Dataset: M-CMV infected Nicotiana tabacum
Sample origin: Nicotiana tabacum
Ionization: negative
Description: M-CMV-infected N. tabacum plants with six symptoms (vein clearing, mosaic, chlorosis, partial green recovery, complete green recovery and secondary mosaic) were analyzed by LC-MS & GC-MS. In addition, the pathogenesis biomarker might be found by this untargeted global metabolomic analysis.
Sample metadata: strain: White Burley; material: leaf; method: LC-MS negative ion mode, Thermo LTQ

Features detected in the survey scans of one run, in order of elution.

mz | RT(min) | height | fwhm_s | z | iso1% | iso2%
352.8 | 5.49 | 3.8e3 | 2 | - | - | -
594.7 | 5.49 | 2.8e3 | 5 | - | - | -
369.5 | 5.49 | 2.7e3 | 6 | - | - | -
437.6 | 5.49 | 2.6e3 | 13 | - | - | -
693.8 | 5.49 | 2.3e3 | 2 | - | - | -
828.6 | 5.49 | 2.0e3 | 4 | - | - | -
589.9 | 5.49 | 1.9e3 | 3 | - | - | -
766.5 | 5.49 | 1.6e3 | 2 | - | - | -
942.0 | 5.49 | 1.5e3 | 2 | - | - | -
932.5 | 5.49 | 1.3e3 | 3 | - | - | -
556.5 | 5.50 | 4.5e3 | 1 | - | - | -
249.3 | 5.50 | 3.3e3 | 8 | - | - | -
139.1 | 5.50 | 1.9e3 | 8 | - | - | -
416.4 | 5.50 | 1.8e3 | 5 | - | - | -
775.8 | 5.50 | 4.1e3 | 10 | - | - | -
697.6 | 5.50 | 3.3e3 | 2 | - | - | -
258.5 | 5.50 | 2.2e3 | 3 | - | - | -
786.9 | 5.50 | 2.0e3 | 6 | - | - | -
944.9 | 5.50 | 1.2e3 | 4 | - | - | -
625.2 | 5.51 | 4.9e3 | 5 | - | - | -
680.4 | 5.51 | 4.3e3 | 2 | - | - | -
864.2 | 5.51 | 3.7e3 | 7 | - | - | -
807.3 | 5.51 | 3.7e3 | 3 | - | - | -
666.8 | 5.51 | 3.5e3 | 3 | - | - | -
867.5 | 5.51 | 3.3e3 | 4 | - | - | -
673.6 | 5.51 | 2.9e3 | 2 | - | - | -
689.6 | 5.51 | 2.9e3 | 8 | - | - | -
539.7 | 5.51 | 2.3e3 | 13 | - | - | -
424.5 | 5.51 | 2.2e3 | 11 | - | - | -
904.3 | 5.51 | 2.2e3 | 2 | - | - | -
796.9 | 5.51 | 1.5e3 | 7 | - | - | -
264.3 | 5.51 | 1.3e3 | 4 | - | - | -
830.1 | 5.52 | 5.1e3 | 11 | - | - | -
889.6 | 5.52 | 3.9e3 | 6 | - | - | -
371.4 | 5.52 | 3.8e3 | 8 | - | - | -
393.6 | 5.52 | 3.7e3 | 6 | - | - | -
552.7 | 5.52 | 3.4e3 | 12 | - | - | -
567.7 | 5.52 | 3.3e3 | 6 | - | - | -
504.8 | 5.52 | 3.0e3 | 4 | - | - | -
702.7 | 5.52 | 2.7e3 | 5 | - | - | -
665.8 | 5.52 | 2.6e3 | 3 | - | - | -
606.4 | 5.52 | 2.6e3 | 3 | - | - | -
672.6 | 5.52 | 2.5e3 | 4 | - | - | -
100.0 | 5.52 | 2.3e3 | 10 | - | - | -
114.1 | 5.52 | 1.8e3 | 4 | - | - | -
118.1 | 5.52 | 1.6e3 | 5 | - | - | -
841.6 | 5.52 | 6.2e3 | 5 | - | - | -
400.1 | 5.52 | 6.1e3 | 2 | - | - | -
609.7 | 5.52 | 5.4e3 | 2 | - | - | -
829.7 | 5.52 | 5.4e3 | 6 | - | - | -
495.4 | 5.52 | 5.1e3 | 2 | - | - | -
684.0 | 5.52 | 3.8e3 | 5 | - | - | -
705.1 | 5.52 | 2.2e3 | 2 | - | - | -
207.2 | 5.52 | 1.5e3 | 4 | - | - | -
549.5 | 5.53 | 5.9e3 | 8 | - | - | -
663.9 | 5.53 | 5.5e3 | 5 | - | - | -
462.5 | 5.53 | 5.2e3 | 4 | 1 | 40 | -
423.0 | 5.53 | 4.9e3 | 4 | - | - | -
597.5 | 5.53 | 4.2e3 | 4 | - | - | -
338.5 | 5.53 | 3.7e3 | 2 | - | - | -
626.3 | 5.53 | 3.0e3 | 7 | - | - | -
693.2 | 5.53 | 2.6e3 | 2 | - | - | -
840.4 | 5.53 | 2.5e3 | 7 | - | - | -
342.5 | 5.53 | 2.3e3 | 5 | - | - | -
733.7 | 5.53 | 2.1e3 | 9 | - | - | -
553.7 | 5.53 | 2.0e3 | 6 | - | - | -
211.2 | 5.53 | 1.7e3 | 4 | - | - | -
852.8 | 5.53 | 1.6e3 | 3 | - | - | -
866.4 | 5.54 | 5.2e3 | 3 | - | - | -
407.7 | 5.54 | 4.2e3 | 6 | - | - | -
487.6 | 5.54 | 3.1e3 | 20 | - | - | -
624.6 | 5.54 | 2.7e3 | 7 | - | - | -
903.1 | 5.54 | 1.6e3 | 4 | - | - | -
429.5 | 5.54 | 1.5e3 | 2 | - | - | -
367.5 | 5.54 | 5.7e3 | 4 | - | - | -
595.2 | 5.54 | 5.5e3 | 4 | - | - | -
807.6 | 5.54 | 4.1e3 | 4 | - | - | -
380.3 | 5.54 | 3.4e3 | 10 | - | - | -
694.9 | 5.54 | 2.8e3 | 5 | - | - | -
624.1 | 5.54 | 2.7e3 | 3 | - | - | -
480.6 | 5.54 | 2.2e3 | 4 | - | - | -
583.1 | 5.54 | 2.0e3 | 3 | - | - | -
652.5 | 5.54 | 2.0e3 | 2 | - | - | -
642.7 | 5.55 | 5.5e3 | 9 | - | - | -
669.6 | 5.55 | 4.7e3 | 3 | - | - | -
710.2 | 5.55 | 3.1e3 | 4 | - | - | -
811.9 | 5.55 | 2.8e3 | 3 | - | - | -
707.4 | 5.55 | 1.5e3 | 3 | - | - | -
674.9 | 5.56 | 5.2e3 | 7 | - | - | -
435.6 | 5.56 | 3.9e3 | 4 | - | - | -
781.5 | 5.56 | 2.9e3 | 5 | - | - | -
894.4 | 5.56 | 2.5e3 | 5 | - | - | -
892.5 | 5.56 | 2.3e3 | 7 | - | - | -
692.6 | 5.56 | 2.2e3 | 4 | - | - | -
391.3 | 5.56 | 1.9e3 | 4 | - | - | -
163.1 | 5.56 | 5.0e3 | 32 | - | - | -
381.4 | 5.56 | 4.4e3 | 3 | - | - | -
664.9 | 5.56 | 4.2e3 | 7 | 1 | 67 | -
393.4 | 5.56 | 3.8e3 | 3 | - | - | -
683.3 | 5.56 | 2.6e3 | 6 | - | - | -
